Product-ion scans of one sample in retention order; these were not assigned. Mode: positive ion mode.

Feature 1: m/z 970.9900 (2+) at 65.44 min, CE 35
851.2716:5 997.4272:9 1774.3312:9 1808.0614:4 1826.1658:13 1852.0627:14 1864.0060:5 1898.1448:5 1915.7780:11 1921.1658:5 1942.1200:100

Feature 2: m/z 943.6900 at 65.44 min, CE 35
423.3508:19 441.4763:41 551.6719:7 569.1619:5 581.6818:5 599.4078:59 605.0882:19 616.9345:19 762.6913:4 766.9998:4 778.8704:5 781.3868:8 797.1398:100 907.8766:5 925.0181:9

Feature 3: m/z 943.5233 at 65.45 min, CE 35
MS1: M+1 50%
328.1279:18 348.8467:12 404.0604:26 599.1242:100 798.1569:19

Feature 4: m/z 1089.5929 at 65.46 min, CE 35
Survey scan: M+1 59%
593.2170:100 756.8379:60

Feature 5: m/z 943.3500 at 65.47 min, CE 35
435.9986:44 624.2967:76 745.6746:100

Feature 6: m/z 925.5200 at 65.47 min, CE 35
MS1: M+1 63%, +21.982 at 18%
260.4056:100 298.4263:25 779.3765:42

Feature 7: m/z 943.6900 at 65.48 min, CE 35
383.1643:5 423.3060:23 441.3708:71 458.6635:5 468.0682:6 581.3002:6 599.3707:99 605.1660:15 616.5098:14 617.2114:24 635.2324:11 763.2326:6 767.3745:8 781.0836:10 796.5607:16 797.1671:100 797.8602:5 925.1841:6

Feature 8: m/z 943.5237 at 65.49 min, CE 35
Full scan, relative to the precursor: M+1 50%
305.0229:6 320.8128:10 423.4628:12 441.3302:30 458.0906:11 539.5844:14 551.6301:8 581.4404:11 586.8926:8 599.2925:100 605.1907:16 616.6446:28 617.5464:7 620.9667:5 635.0300:9 766.1041:6 779.2299:17 780.8829:5 797.2597:41

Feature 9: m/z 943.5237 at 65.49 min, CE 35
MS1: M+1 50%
338.6907:13 601.0025:32 617.2299:100 636.0363:37 799.3858:56 901.5111:45 909.7873:48

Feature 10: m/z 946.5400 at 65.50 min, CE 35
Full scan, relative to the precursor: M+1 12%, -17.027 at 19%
383.6810:37 676.7971:63 785.1112:100

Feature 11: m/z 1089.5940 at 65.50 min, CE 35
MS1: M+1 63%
530.9644:61 680.8301:100 1046.1096:79

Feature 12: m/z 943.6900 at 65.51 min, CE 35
351.2079:4 405.4749:7 423.3925:21 441.3947:39 569.2303:4 581.0085:12 581.6578:12 599.3424:44 605.4125:8 616.4493:20 617.2150:33 767.0485:6 780.8074:5 797.1521:100 925.2775:8

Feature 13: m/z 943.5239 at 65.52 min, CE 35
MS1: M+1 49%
339.2054:7 423.4537:82 441.3578:29 581.5071:32 592.0747:6 599.2178:44 599.8702:7 604.2441:4 605.2355:15 617.3190:25 650.5618:5 797.2244:100

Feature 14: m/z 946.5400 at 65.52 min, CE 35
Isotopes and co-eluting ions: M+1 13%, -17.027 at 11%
409.0659:26 487.2543:100 601.1087:72 693.8276:30 720.5347:18

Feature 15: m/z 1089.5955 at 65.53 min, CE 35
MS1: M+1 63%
1014.6639:100

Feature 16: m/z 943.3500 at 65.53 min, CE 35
611.3184:51 906.5085:100

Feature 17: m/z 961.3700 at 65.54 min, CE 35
395.2316:100 916.3126:29

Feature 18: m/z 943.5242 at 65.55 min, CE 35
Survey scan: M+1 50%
303.0169:7 308.8076:5 351.0475:7 405.0645:7 423.4880:38 441.3557:32 509.5121:13 533.3278:13 599.0287:33 616.7078:27 617.4692:25 621.1211:7 635.2243:25 713.1367:10 759.6254:14 795.1924:12 797.3178:100 834.8228:12

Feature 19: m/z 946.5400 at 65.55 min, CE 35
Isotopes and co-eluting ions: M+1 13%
461.6013:68 688.7913:100

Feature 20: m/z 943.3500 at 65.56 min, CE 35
776.9612:27 820.7514:100

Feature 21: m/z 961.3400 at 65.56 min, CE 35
640.7880:100 651.6108:21 955.7151:42

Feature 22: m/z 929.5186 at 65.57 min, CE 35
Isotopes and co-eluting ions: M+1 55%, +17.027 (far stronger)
320.2343:100 441.2674:87 466.9566:100 785.8815:52

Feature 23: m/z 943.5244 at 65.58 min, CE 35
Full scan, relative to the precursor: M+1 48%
423.2932:20 424.3681:6 441.2651:37 442.4095:8 458.6898:5 581.3986:10 599.2859:64 600.3835:12 605.0945:11 616.5067:6 617.1436:40 618.2075:7 635.0474:10 763.0969:5 780.9905:10 797.2012:100 798.3226:25 924.8760:5

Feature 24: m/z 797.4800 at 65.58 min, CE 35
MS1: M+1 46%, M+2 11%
405.3920:8 423.3752:41 441.3094:69 581.3636:20 599.3055:100 616.3095:5 617.1955:11

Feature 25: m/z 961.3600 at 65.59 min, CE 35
924.8801:86 942.3813:100

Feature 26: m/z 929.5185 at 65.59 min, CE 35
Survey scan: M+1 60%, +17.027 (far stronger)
479.6469:100 622.4997:85

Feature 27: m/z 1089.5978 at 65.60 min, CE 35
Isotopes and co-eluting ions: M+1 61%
465.1437:33 638.6671:100

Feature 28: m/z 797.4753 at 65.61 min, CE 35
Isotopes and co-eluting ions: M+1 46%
227.1654:5 405.3022:8 423.3962:56 441.3772:86 581.3891:16 599.3256:100 616.9995:15 635.0707:5

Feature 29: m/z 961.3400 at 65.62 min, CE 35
287.1541:20 457.1944:100 599.4189:20 600.3881:28 712.6014:86 798.0142:68

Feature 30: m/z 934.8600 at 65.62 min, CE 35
264.8265:100 319.3180:33

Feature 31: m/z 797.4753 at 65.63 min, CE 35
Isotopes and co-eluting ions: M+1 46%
230.2045:5 276.1172:4 366.3820:4 383.4537:9 405.4084:7 406.7117:12 407.4441:7 423.3141:26 424.4454:30 425.4918:21 441.4528:50 442.4413:43 443.2541:55 443.8770:4 489.5367:5 581.3466:14 582.3100:25 583.4581:18 599.3218:40 600.3602:100 601.4128:87 616.4384:4 618.1335:15 618.9971:35 637.0960:4 781.3779:12

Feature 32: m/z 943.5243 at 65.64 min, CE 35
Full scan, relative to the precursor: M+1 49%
423.3853:24 424.3794:12 441.2518:47 442.3809:17 581.4322:11 582.4784:6 599.3204:68 600.3035:39 605.1276:15 606.1707:8 616.9902:45 618.1058:21 634.9887:8 636.0887:4 762.8771:4 764.0132:4 780.5587:4 781.2037:8 782.1371:5 797.1874:100 798.1942:63

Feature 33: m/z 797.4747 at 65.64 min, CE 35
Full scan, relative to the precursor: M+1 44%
405.3596:6 423.3555:36 441.3300:49 581.4920:18 599.3643:100 617.1060:23

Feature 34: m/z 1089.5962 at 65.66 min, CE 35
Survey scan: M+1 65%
518.5514:18 977.8905:100

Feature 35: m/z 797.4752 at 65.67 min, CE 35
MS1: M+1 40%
315.1733:5 333.2910:5 423.4216:22 424.1927:16 441.0049:14 442.3356:50 581.6652:9 582.5600:29 599.2397:38 600.3781:100 617.7917:6 618.3925:10 636.2233:4

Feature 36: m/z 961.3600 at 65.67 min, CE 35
845.3953:100 941.5457:39

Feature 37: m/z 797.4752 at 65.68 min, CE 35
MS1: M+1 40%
255.1281:6 271.0005:6 284.1232:4 305.3609:5 309.1840:13 359.3796:11 405.2288:5 407.2714:16 423.2646:25 424.4163:71 425.3548:56 441.0000:17 441.8157:13 442.4701:38 443.3576:65 554.5994:9 581.8740:7 582.7015:19 583.4158:15 599.2693:23 600.3380:70 601.3337:100 618.0373:24 619.2481:29

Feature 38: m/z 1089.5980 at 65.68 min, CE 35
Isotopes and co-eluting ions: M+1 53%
583.1740:89 890.8385:100

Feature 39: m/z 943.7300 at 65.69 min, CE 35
423.4422:22 441.3134:32 551.3749:4 581.2745:14 599.3137:58 605.1819:12 616.4089:5 617.0125:31 635.1129:6 781.1832:5 797.1589:100

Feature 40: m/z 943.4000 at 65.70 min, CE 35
616.9644:47 760.4554:100 901.0108:18 918.8410:21

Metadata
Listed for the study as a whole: food metagenome, blank sample
Instrument: LTQ-FT (Thermo Fisher Scientific)
Sample: food: Tofu; organism: food metagenome
Project: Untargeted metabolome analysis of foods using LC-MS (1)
